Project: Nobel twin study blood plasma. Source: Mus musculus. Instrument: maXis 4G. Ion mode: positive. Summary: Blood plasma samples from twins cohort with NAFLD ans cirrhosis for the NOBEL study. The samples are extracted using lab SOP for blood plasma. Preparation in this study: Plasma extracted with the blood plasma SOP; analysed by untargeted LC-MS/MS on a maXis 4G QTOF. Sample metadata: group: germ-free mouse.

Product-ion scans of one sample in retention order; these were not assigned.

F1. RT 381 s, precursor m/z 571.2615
184.0728 167
419.2613 148
475.3100 97
475.3683 71
517.2350 96
526.5156 107
551.2365 99
553.2462 202
569.2424 146
571.2640 999

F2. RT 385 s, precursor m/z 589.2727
159.1166 384
361.1376 222
399.3285 339
453.2518 555
471.2493 225
569.2125 263
571.2612 569
572.2589 246
587.2382 964
589.2667 999

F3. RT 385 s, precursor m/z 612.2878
437.2680 69
455.2819 144
517.2350 70
535.2452 115
553.2548 191
571.2628 615
572.2632 286
573.2620 90
589.2700 999
590.2802 179

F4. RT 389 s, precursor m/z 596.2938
184.0732 643
297.1604 620
336.0895 654
417.3152 574
419.2561 746
542.2559 792
554.2659 999
573.2681 632
577.3116 609
578.2916 666

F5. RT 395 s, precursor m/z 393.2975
111.0444 135
149.0257 137
150.0369 101
185.1320 91
210.9581 84
211.0339 116
245.0703 80
274.8906 93
275.1736 93
393.2951 999

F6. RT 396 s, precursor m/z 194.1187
108.9649 277
109.9652 177
135.0418 155
151.9527 420
153.9459 151
161.0321 181
169.9588 269
171.9588 265
173.0176 184
194.1169 999

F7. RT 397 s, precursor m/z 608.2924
189.9483 56
516.0627 25
554.2590 291
555.2551 65
572.2662 97
573.2668 31
590.2827 100
591.2847 82
592.2792 53
608.2928 999

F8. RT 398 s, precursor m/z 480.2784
126.0237 456
171.1198 280
199.1523 474
227.1828 336
356.2722 284
462.2752 297
463.2876 551
464.2730 482
477.2848 280
480.2852 999

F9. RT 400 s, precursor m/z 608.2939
142.0251 78
347.1982 91
389.0528 80
493.1086 73
553.9929 85
554.2476 132
555.2574 96
572.2788 112
590.2915 160
608.2916 999

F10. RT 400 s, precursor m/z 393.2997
118.9998 163
149.0245 346
152.0598 163
187.0993 195
215.0590 183
266.9708 163
278.0862 203
320.9787 251
375.3335 163
393.2974 999

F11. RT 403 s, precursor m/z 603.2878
396.3264 135
413.3629 127
433.2755 173
449.2542 118
467.2596 124
549.2546 135
585.2700 282
586.2831 206
601.2482 360
603.2902 999

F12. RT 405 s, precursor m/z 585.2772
433.2781 52
451.2849 82
452.2903 28
467.2800 30
469.2997 32
531.2437 67
549.2534 75
567.2640 99
568.2662 44
585.2776 999

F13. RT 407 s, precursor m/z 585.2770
297.1230 184
351.1963 55
432.2655 62
433.2768 62
469.3043 81
487.3137 80
549.2615 67
567.2636 120
583.2620 216
585.2789 999

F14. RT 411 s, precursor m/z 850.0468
245.9409 69
247.9363 67
248.9187 64
329.9774 74
480.2601 66
608.0641 69
808.0037 999
808.9977 201
810.0301 84
850.0447 229

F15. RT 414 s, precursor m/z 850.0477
104.1060 49
111.9743 36
154.9994 42
357.9597 60
583.9713 40
657.9797 38
807.9046 54
807.9985 999
808.9974 101
850.0469 128

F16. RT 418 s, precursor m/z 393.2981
109.1029 86
113.0586 97
175.0129 88
175.0310 84
225.0727 108
230.9518 86
259.9852 123
324.2163 112
391.1393 84
393.3033 999

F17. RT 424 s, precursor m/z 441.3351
85.0304 95
155.0125 105
164.1145 123
264.8564 95
269.2233 100
308.0872 110
368.1150 95
407.8225 123
439.2529 120
441.3321 999

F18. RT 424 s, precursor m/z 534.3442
184.0731 232
257.2245 109
365.3198 277
383.3330 565
384.3376 341
401.3445 186
402.3480 97
436.3809 999
437.3839 281
441.3329 486

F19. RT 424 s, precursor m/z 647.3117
501.2383 128
537.2633 169
554.2477 114
555.2668 295
556.2723 193
573.2809 999
574.2820 294
591.2937 197
645.2818 114
647.3190 440

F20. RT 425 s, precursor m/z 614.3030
158.9053 245
365.3216 291
383.3347 377
554.2629 210
555.2635 247
571.2410 215
573.2798 999
589.2502 488
590.2582 389
591.2883 497

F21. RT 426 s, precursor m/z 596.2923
537.2462 128
554.2512 118
555.2668 551
556.2641 156
557.2665 92
573.2781 999
574.2765 217
575.2809 177
591.2885 286
592.2863 68

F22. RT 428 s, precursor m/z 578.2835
235.1701 157
383.3239 203
420.9752 160
422.4762 167
538.2538 151
542.2534 370
560.2664 170
560.3898 193
575.3043 151
578.2750 999

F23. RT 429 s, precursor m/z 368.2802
85.0293 577
129.0518 135
147.0667 135
226.0402 92
266.9966 87
308.1658 101
312.8887 107
333.1473 92
343.9342 90
368.2770 999

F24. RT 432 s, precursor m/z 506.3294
119.0866 126
121.1039 134
123.1180 236
126.0236 124
161.1317 153
253.0320 151
319.1949 182
324.1089 122
396.2247 177
506.3260 999

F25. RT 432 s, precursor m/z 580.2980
243.0703 45
313.0068 44
544.2740 338
545.2772 45
546.2852 52
562.2879 227
563.2921 83
564.3081 42
578.2823 122
580.2980 999

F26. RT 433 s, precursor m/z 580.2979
184.0745 144
225.0721 108
255.2129 115
452.1459 125
516.5782 118
544.2753 619
560.2656 137
562.2820 254
578.2783 655
580.2938 999

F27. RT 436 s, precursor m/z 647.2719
255.1129 270
299.1360 413
300.1394 190
437.2764 166
554.2589 327
555.2567 273
572.2541 218
644.0243 241
644.6892 178
647.2748 999

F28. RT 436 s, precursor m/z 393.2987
83.0878 85
95.0863 98
183.9817 92
184.9440 79
209.0848 109
263.2218 79
279.0704 85
363.0560 119
371.1074 85
393.2986 999

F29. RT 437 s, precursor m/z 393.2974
133.0739 90
191.1055 85
210.8978 85
307.8979 92
334.1527 95
359.9851 83
367.1945 97
390.0261 95
391.2052 129
393.2989 999

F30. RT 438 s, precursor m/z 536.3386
81.0729 177
104.1099 277
107.0511 173
137.1358 213
148.0059 285
184.0744 774
308.6990 180
395.2584 173
507.3081 193
536.3336 999

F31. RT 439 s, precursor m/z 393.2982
86.0951 140
123.0858 187
166.0145 140
167.0371 147
184.9911 180
197.9597 180
237.2248 162
239.1394 165
391.1939 147
393.2966 999

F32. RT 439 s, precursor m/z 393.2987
85.1029 120
133.1036 89
149.0211 103
208.1102 91
259.0319 105
305.2527 91
334.0259 114
355.2313 108
374.2405 105
393.2961 999

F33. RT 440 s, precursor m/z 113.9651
79.0136 148
82.9946 148
86.9946 201
91.0013 160
92.0010 217
98.0602 160
105.0037 148
109.0094 193
111.0169 177
113.9643 999

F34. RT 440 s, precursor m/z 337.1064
182.0851 102
186.9864 129
209.0831 85
233.0282 102
237.9951 90
265.0783 92
279.8548 90
308.0469 106
335.2217 316
337.1047 999

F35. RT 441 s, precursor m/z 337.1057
84.9622 153
213.8652 157
219.2203 161
219.9881 168
220.0730 183
289.8770 198
325.1583 165
331.2281 150
335.2198 262
337.1086 999

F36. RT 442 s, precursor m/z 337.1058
100.9571 142
125.0660 183
137.0397 171
137.0572 160
173.1328 183
175.1141 142
192.0453 149
214.0852 149
232.9339 138
337.1080 999

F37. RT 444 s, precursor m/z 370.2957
85.0301 717
101.0586 489
129.0520 999
147.0696 684
235.0951 456
256.1467 521
294.0287 543
294.9658 521
353.9552 500
354.0194 500

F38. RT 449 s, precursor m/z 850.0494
184.0736 195
245.9348 112
248.9172 82
437.1892 294
438.1907 126
563.9735 95
675.9857 136
808.0031 999
809.0139 161
850.0445 194

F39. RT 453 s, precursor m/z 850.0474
246.9752 68
247.9361 86
299.9260 120
339.9515 52
437.1963 356
438.1943 70
675.9827 147
808.0027 999
809.0010 306
850.0545 101

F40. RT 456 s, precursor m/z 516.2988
126.0219 74
139.0416 69
184.0746 999
319.2419 68
337.2480 97
440.9136 67
462.2647 264
480.2804 246
481.2861 104
482.2762 75

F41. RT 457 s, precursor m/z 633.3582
85.0330 76
105.0757 81
130.0872 97
144.1055 91
148.1036 74
243.1468 111
308.1000 83
507.2883 70
559.2892 83
633.3571 999

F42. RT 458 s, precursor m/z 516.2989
126.0239 375
159.1205 146
184.0757 820
337.2521 280
462.2766 483
463.2797 447
464.2814 291
480.2780 999
481.2818 268
514.1957 201

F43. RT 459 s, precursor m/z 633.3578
96.0907 115
119.0917 110
129.0659 120
130.0871 227
131.0017 110
184.0769 147
185.0078 131
239.1803 115
526.7528 125
633.3531 999

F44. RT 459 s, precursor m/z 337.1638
93.0721 140
141.0748 125
191.0382 128
212.0596 125
239.9053 125
276.8784 144
278.0969 144
308.0159 169
335.2203 999
337.1678 865

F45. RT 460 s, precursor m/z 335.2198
114.9516 782
139.0079 999
150.1390 804
181.1152 913
184.9469 804
195.0039 804
230.8641 869
247.1327 869
274.8955 956
325.2157 869

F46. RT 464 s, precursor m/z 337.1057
78.9602 90
117.0581 90
151.1150 87
155.0066 90
185.9738 87
283.1287 110
303.7632 98
313.0717 102
335.2252 370
337.1035 999

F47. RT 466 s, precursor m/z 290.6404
97.0717 169
104.1079 599
112.9926 228
136.9294 169
173.0959 207
181.0199 215
184.0743 999
201.0935 330
210.9667 191
240.0991 373

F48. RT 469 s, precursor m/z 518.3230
104.1074 657
184.0744 970
311.2625 219
337.2589 335
457.2341 239
462.2676 293
480.2800 324
507.5015 174
516.3052 538
518.3207 999

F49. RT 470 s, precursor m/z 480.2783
173.0238 159
184.0745 999
206.0296 180
214.0494 145
276.1471 200
293.1378 169
317.2397 142
390.6777 156
432.7094 162
480.2823 214

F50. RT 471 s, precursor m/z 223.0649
148.0075 281
149.0098 457
163.0398 327
182.9268 287
183.0655 359
200.9785 398
204.1447 320
207.0329 614
209.0128 333
223.0640 999

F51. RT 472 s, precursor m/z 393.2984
163.0107 80
272.0854 82
284.1328 80
288.1608 86
291.2286 82
295.1982 80
306.9275 80
318.0513 84
339.0344 80
393.2969 999

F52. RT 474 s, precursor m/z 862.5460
125.0008 152
184.0750 999
185.0723 202
208.9858 132
588.8588 110
603.5453 130
627.1561 159
629.0307 169
797.0581 112
862.5468 374

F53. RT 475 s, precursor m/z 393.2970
115.0613 107
149.0238 161
182.0894 100
197.1047 142
203.1122 100
293.1820 100
333.7108 112
338.0037 114
349.1079 102
393.2967 999

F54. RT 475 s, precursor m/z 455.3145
145.0608 99
162.1398 102
184.0733 126
210.0925 131
235.0849 131
282.8977 107
353.2045 102
358.9689 104
410.6899 114
455.3145 999

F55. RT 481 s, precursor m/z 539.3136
86.0971 118
125.0003 191
146.9816 63
184.0751 999
185.0745 66
337.2745 150
483.2597 97
499.0034 70
507.4939 90
539.3091 81

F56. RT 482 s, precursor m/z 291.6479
86.0973 333
104.1087 305
124.9989 316
126.0035 316
162.9454 389
180.9594 278
181.0305 300
184.0767 477
240.0996 999
283.1504 294

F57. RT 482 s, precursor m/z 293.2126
104.1095 91
124.9986 98
130.9941 51
136.9346 49
161.9882 57
177.1258 51
181.0334 60
219.0216 54
240.0981 206
293.2138 999

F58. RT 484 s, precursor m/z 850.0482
184.0746 352
337.9438 58
451.9471 76
563.9575 54
638.6679 46
675.9775 76
808.0004 999
808.9993 228
848.4197 58
850.0551 99

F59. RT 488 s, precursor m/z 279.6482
86.0981 309
104.1080 714
112.9927 679
118.9203 441
125.0011 448
136.9327 506
162.9489 346
184.0755 999
192.9627 325
228.9795 375

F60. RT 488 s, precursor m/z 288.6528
81.0716 411
86.0958 369
104.1074 812
125.0022 639
147.1197 303
162.9453 327
184.0742 999
237.9934 803
256.0013 481
270.9665 369

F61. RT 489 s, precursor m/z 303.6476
104.1077 211
112.9932 203
125.0001 144
180.9581 146
184.0745 999
192.9568 119
210.9681 127
228.9786 235
240.1006 132
241.0989 210

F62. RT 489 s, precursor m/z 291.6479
81.0724 403
104.1091 821
112.9936 377
124.9991 584
136.9319 522
166.0647 285
184.0762 999
192.9601 333
198.9796 322
240.1015 644

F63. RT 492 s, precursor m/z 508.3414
104.1094 729
125.0020 96
170.0589 112
184.0743 999
185.0775 174
341.1527 88
444.2952 85
478.2632 91
506.3269 228
508.3387 801

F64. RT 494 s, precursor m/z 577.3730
141.0185 298
146.9816 332
184.0764 711
313.2796 276
327.2678 222
383.3292 999
384.3356 279
401.3337 348
402.3552 279
518.3212 520

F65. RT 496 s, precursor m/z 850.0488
104.1094 107
184.0739 561
227.9283 112
519.5367 60
533.3115 54
675.9850 70
808.0023 999
808.9968 119
846.5403 59
850.0432 84

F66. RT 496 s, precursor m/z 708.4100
125.0010 66
184.0753 999
185.0773 62
311.1044 43
313.2694 54
487.3018 41
605.0977 37
663.3475 61
664.3482 79
708.4102 392

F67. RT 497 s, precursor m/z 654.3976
104.1091 68
124.9985 61
184.0751 999
185.0790 55
618.3760 263
619.3842 99
636.3952 27
651.3672 32
652.3698 62
654.3988 199

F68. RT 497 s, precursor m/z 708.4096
125.0036 99
184.0743 999
266.8933 79
318.2466 78
337.1832 79
403.9236 79
547.3373 91
612.8962 82
706.4034 87
708.4067 383

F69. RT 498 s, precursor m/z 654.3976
104.1069 20
125.0010 124
184.0746 999
185.0798 56
496.3394 23
503.2129 23
618.3767 301
619.3868 70
654.4012 143

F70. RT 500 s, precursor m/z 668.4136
125.0012 75
166.0599 21
184.0748 999
185.0773 86
632.3907 369
633.3979 82
634.3928 30
650.4123 23
666.3939 21
668.4123 125

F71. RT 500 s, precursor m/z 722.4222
104.1081 81
125.0024 66
184.0752 999
186.0745 54
199.0893 45
227.2056 71
478.3258 64
686.4105 98
720.4119 133
722.4219 312

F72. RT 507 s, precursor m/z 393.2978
86.0956 85
149.0214 155
168.0706 81
180.9601 121
184.0772 96
231.1396 79
323.0654 87
373.2148 107
391.2429 151
393.2991 999

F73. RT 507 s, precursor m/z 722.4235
86.0982 65
125.0007 119
184.0752 999
185.0783 53
441.1727 35
518.3214 35
541.3361 38
719.4257 56
720.4277 69
722.4268 207

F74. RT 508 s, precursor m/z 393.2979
132.1044 109
184.0725 222
207.1757 115
281.1733 144
293.1335 115
305.0577 115
307.1541 147
358.0120 109
373.6768 118
393.2988 999

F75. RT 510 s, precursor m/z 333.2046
128.0452 101
132.9670 95
172.1257 88
218.9959 84
223.0126 88
267.0745 112
298.1599 99
315.2102 88
326.0942 92
333.2065 999

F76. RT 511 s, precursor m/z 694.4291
86.0970 32
124.9972 38
184.0744 999
185.0791 36
186.0797 21
658.4126 244
659.4081 53
660.4183 62
692.4168 85
694.4312 126

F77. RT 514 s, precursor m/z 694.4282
125.0041 34
184.0749 999
262.9860 27
475.2212 21
658.3975 92
659.4156 28
692.4147 155
694.4255 90

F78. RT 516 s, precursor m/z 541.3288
86.0981 104
104.1081 739
146.9836 111
162.9467 152
339.2897 159
485.2610 673
486.2627 168
498.5020 134
504.3557 97
541.3296 999

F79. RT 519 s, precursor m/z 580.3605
86.0965 20
125.0026 43
184.0745 999
185.0777 35
403.2908 46
580.3600 654

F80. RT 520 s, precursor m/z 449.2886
85.0989 111
163.0184 196
174.0149 108
184.0759 434
199.0384 129
263.0870 126
276.9680 124
327.6721 137
399.7985 126
449.2899 999

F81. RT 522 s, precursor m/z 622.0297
184.0741 197
227.9301 37
229.9217 47
245.9388 67
269.9384 56
455.9817 42
475.9901 41
540.0009 87
558.0252 46
622.0287 999

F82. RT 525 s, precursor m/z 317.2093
105.0729 198
123.1167 173
130.0720 139
165.1284 142
169.0987 167
184.0764 186
228.9797 220
241.0780 136
275.1570 142
317.2103 999

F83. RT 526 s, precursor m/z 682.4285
125.0002 67
184.0746 999
185.0780 48
632.3925 524
633.3965 237
634.3973 34
682.4348 155

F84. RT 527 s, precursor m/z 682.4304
125.0005 48
184.0746 999
185.0755 44
313.2775 23
632.3954 539
633.3990 231
664.4166 21
680.4065 40
680.4514 31
682.4314 146

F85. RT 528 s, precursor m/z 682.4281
86.0979 57
125.0012 99
184.0745 999
185.0798 140
211.0668 46
478.3264 56
632.3940 420
633.3984 98
680.4112 69
682.4249 76

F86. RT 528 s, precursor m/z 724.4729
86.0984 50
125.0003 75
184.0740 999
185.0780 92
592.7598 29
616.3602 33
688.4520 177
689.4675 45
722.4615 90
724.4673 42

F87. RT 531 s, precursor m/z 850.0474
184.0732 999
235.0768 69
299.9240 85
366.9963 68
675.9893 67
807.9972 765
808.9891 127
823.9672 64
846.5338 136
850.0499 161

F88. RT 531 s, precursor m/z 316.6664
86.0996 245
99.0462 159
125.0016 377
136.9884 218
155.0037 999
163.0168 321
173.0113 553
181.9850 214
191.0283 280
240.2402 156

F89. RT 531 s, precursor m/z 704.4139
86.0966 68
89.0613 82
104.1090 59
124.9983 92
184.0752 999
185.0797 201
393.2976 63
557.2822 60
579.9877 82
704.4196 269

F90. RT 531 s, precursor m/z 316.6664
86.0989 386
104.1107 266
112.9936 402
125.0020 337
149.0585 461
155.0027 999
163.0174 451
173.0150 749
182.9214 239
191.0250 765

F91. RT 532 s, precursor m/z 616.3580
146.9841 149
212.9173 165
228.9059 186
411.3101 157
433.2883 527
540.0018 135
557.2754 189
558.2846 194
613.3471 136
616.3576 999

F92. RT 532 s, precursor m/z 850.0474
184.0745 999
185.0731 89
675.9835 185
807.9995 823
808.9842 138
809.0190 205
846.5110 99
847.5287 103
848.5141 113
850.0408 108

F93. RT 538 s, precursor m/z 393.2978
166.8034 77
169.0469 86
219.0706 72
227.0514 75
237.0652 87
297.0694 89
301.0600 90
346.1887 71
347.1830 100
393.2997 999

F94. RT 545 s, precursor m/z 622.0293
86.0983 40
125.0003 49
184.0746 999
185.0784 37
232.9195 42
287.9448 30
289.9468 31
540.0067 65
620.3923 331
622.0291 739

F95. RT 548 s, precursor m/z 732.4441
89.0597 28
125.0028 53
184.0742 999
185.0757 36
487.2966 25
524.3699 25
684.4221 26
729.4207 29
730.4233 68
732.4426 269

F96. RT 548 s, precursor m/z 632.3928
104.1090 34
125.0025 122
184.0741 999
185.0796 99
206.9165 26
384.1091 26
510.7673 29
570.3358 36
617.4124 26
632.3921 535

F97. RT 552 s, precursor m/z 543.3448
104.1082 907
184.0775 133
198.9645 147
341.3027 244
487.2768 999
488.2885 208
498.4952 180
506.3919 182
507.4897 253
543.3395 836

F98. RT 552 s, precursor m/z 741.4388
86.0979 25
104.1098 27
184.0739 351
315.1744 41
491.2531 28
559.3615 26
695.4353 31
737.4880 30
738.4868 32
741.4395 999

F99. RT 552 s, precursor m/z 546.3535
104.1079 999
146.9848 114
184.0747 127
299.0838 84
324.2834 78
339.8486 84
341.2997 100
487.2759 683
543.3494 118
546.3483 992

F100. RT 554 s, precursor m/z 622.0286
184.0752 541
227.9242 63
269.9374 45
311.9484 54
331.9534 54
393.9737 44
540.0033 60
558.0211 42
620.4035 53
622.0283 999
